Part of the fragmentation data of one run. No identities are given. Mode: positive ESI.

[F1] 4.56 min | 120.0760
103.053;999
105.043;205
95.049;92
104.055;82
118.064;71
102.045;51

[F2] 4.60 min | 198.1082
135.091;999
138.090;918
149.106;634
96.044;491
115.054;480
154.064;318
121.075;316
155.059;299
150.114;269
136.099;260

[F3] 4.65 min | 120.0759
103.054;999
104.057;353
102.046;122
105.042;119
105.029;115
99.948;76
118.074;66
106.032;33

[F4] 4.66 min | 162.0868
120.080;999
103.053;885
117.056;121
115.054;64
105.044;55
118.062;54
121.082;41
132.079;33

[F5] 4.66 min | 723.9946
723.999;999
299.084;179
187.071;162
288.120;125
159.078;95
383.191;89
718.003;87
386.241;85
276.091;75
187.145;72

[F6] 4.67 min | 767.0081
767.013;999
187.072;171
299.082;153
276.088;135
159.073;133
288.116;129
515.280;124
401.206;120
521.130;111
557.085;87

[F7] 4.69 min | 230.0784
185.107;999
118.064;137
115.053;122
168.082;117
156.081;115
130.064;94
186.111;94
155.060;90
128.062;87
129.069;85

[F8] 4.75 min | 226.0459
115.054;999
197.108;942
118.064;917
154.065;839
155.060;780
129.070;493
127.054;485
128.062;463
156.081;424
105.032;395

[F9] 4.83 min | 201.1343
171.092;999
118.064;439
172.098;366
145.075;164
117.056;75
115.053;71
154.064;52
173.102;46
119.067;38
155.060;34

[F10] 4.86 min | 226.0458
118.064;999
197.108;989
115.054;987
137.107;598
155.061;587
142.065;542
200.108;524
154.065;466
152.051;407
130.064;378

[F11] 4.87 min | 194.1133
115.054;999
164.107;580
163.087;482
135.089;435
150.090;390
149.108;358
152.106;345
127.054;334
96.043;324
153.056;324

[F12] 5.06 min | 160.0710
115.053;999
117.068;412
103.053;298
95.059;209
132.079;151
104.047;128
160.074;122
118.066;103
133.062;103
130.066;85

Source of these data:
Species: Photorhabdus or Xenorhabdus
Instrument: impact
Preparation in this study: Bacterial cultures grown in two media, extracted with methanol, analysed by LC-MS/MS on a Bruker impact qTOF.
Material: bacterial culture extract
Extract: methanol
Method: Bruker impact qTOF LC-MS/MS
Dataset: PhotoXeno Thai screen
